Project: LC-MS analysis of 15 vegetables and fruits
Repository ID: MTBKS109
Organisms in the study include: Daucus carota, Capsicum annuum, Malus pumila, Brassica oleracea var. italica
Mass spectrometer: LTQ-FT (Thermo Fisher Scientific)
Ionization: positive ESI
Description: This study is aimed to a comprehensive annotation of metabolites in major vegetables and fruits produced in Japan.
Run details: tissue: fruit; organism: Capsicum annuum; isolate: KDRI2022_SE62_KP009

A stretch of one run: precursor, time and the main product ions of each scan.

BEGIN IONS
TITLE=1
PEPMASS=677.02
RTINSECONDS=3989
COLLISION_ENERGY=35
658.30 100
644.27 76
659.12 67
641.17 55
645.34 53
677.35 47
483.38 41
340.99 41
296.31 37
633.54 30
657.27 27
406.19 26
612.80 26
457.12 26
374.02 25
435.45 25
331.14 24
260.92 24
417.16 24
487.43 23
380.79 21
571.12 20
385.93 20
547.28 19
281.24 19
532.07 18
382.54 18
332.22 18
END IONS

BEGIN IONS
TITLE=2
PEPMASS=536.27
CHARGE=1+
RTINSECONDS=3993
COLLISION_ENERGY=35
372.19 100
354.24 9
390.26 4
518.18 3
267.20 2
326.28 2
251.11 1
215.17 1
END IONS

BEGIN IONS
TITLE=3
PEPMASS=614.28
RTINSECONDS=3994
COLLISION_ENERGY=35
596.40 100
569.07 71
570.17 62
597.50 43
534.09 43
526.71 34
455.14 34
447.28 33
551.12 32
333.98 32
518.06 31
532.52 30
578.14 29
224.11 28
446.28 26
523.78 24
349.73 23
390.19 23
489.23 22
271.15 20
323.25 19
375.33 18
571.11 17
510.34 16
509.12 16
296.16 16
269.07 15
459.65 15
END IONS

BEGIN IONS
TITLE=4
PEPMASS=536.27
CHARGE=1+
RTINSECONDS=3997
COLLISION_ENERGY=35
372.22 100
354.24 8
390.20 4
326.27 2
267.12 2
518.19 2
251.10 1
215.13 1
END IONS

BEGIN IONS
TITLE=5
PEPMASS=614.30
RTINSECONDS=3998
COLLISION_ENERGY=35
596.22 100
554.39 52
433.35 51
555.43 33
425.18 28
575.92 27
316.03 21
349.51 20
283.05 20
498.56 20
597.12 19
560.56 19
390.00 19
569.01 18
570.45 18
254.06 18
455.13 16
399.50 16
503.39 14
227.15 13
535.26 13
543.22 13
465.70 13
566.79 12
577.95 11
307.60 11
568.09 10
452.17 10
END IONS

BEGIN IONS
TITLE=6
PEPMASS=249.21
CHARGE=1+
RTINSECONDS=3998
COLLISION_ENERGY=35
172.97 100
114.91 30
230.99 25
116.83 19
174.93 7
100.92 7
188.98 5
202.96 5
221.08 5
192.98 4
213.26 3
171.45 3
191.00 3
231.86 3
207.53 3
187.04 2
90.80 2
150.87 2
132.82 2
94.92 2
205.18 2
163.04 2
228.73 2
179.09 2
206.50 2
220.33 1
242.76 1
200.01 1
END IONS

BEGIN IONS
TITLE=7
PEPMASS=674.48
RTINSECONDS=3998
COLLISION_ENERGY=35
656.36 100
249.27 36
653.94 32
578.23 30
643.81 28
638.98 25
391.11 24
660.56 21
513.41 20
468.41 19
538.88 18
583.15 16
511.63 14
568.41 14
554.11 14
629.93 12
281.13 11
276.02 11
377.38 11
495.07 11
613.10 10
596.65 10
499.16 10
598.09 9
411.19 7
547.28 7
606.95 6
284.96 6
END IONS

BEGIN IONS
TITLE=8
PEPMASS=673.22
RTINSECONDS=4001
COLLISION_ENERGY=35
613.05 100
371.82 97
356.17 90
568.22 90
654.64 87
573.45 82
655.36 70
505.21 52
539.96 51
280.40 48
554.40 46
348.89 45
556.28 39
659.14 39
323.36 38
427.20 38
309.13 34
633.57 34
545.34 31
566.49 29
289.01 28
651.72 26
558.59 24
324.42 22
584.95 22
628.09 22
343.93 19
355.44 19
END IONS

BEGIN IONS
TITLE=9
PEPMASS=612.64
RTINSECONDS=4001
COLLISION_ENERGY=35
595.22 100
593.84 44
594.51 36
305.19 20
546.07 20
576.28 19
448.26 18
533.36 12
311.17 12
372.88 12
508.29 11
300.14 10
598.40 10
252.22 10
460.38 10
226.95 10
569.49 10
552.14 9
270.10 9
273.15 9
525.88 9
336.98 8
441.21 8
221.12 8
403.87 8
583.43 7
522.69 7
361.59 7
END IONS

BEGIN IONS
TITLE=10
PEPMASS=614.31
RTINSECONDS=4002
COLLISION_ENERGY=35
595.88 100
596.52 84
579.00 80
584.31 77
597.45 72
306.38 65
390.07 47
577.84 42
333.23 37
568.91 35
452.25 31
311.53 29
543.47 26
522.23 26
432.11 24
345.04 23
307.25 23
348.42 22
468.26 22
541.29 21
546.84 21
351.49 19
484.35 19
272.30 18
553.38 18
305.24 17
367.09 17
313.56 14
END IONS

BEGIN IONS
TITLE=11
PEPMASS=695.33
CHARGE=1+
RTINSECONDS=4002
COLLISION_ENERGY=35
677.24 100
663.65 61
445.42 47
659.39 47
619.24 41
514.96 29
678.55 26
555.44 25
676.22 20
355.37 19
532.88 19
283.18 18
253.07 18
359.06 17
635.44 17
399.36 14
641.34 14
281.21 14
451.94 12
251.24 12
240.09 12
213.30 11
571.50 10
257.49 10
462.22 9
285.21 9
409.25 9
393.49 9
END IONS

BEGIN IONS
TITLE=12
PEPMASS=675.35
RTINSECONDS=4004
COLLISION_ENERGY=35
657.16 100
495.22 74
616.98 59
468.03 39
477.58 33
570.18 32
666.91 32
459.35 32
471.28 29
268.98 29
621.47 29
332.16 23
601.23 22
531.70 21
554.81 21
523.83 20
630.33 19
658.33 17
409.09 17
340.23 17
519.16 15
341.23 15
388.24 15
375.09 14
643.39 14
489.51 14
546.29 13
287.27 10
END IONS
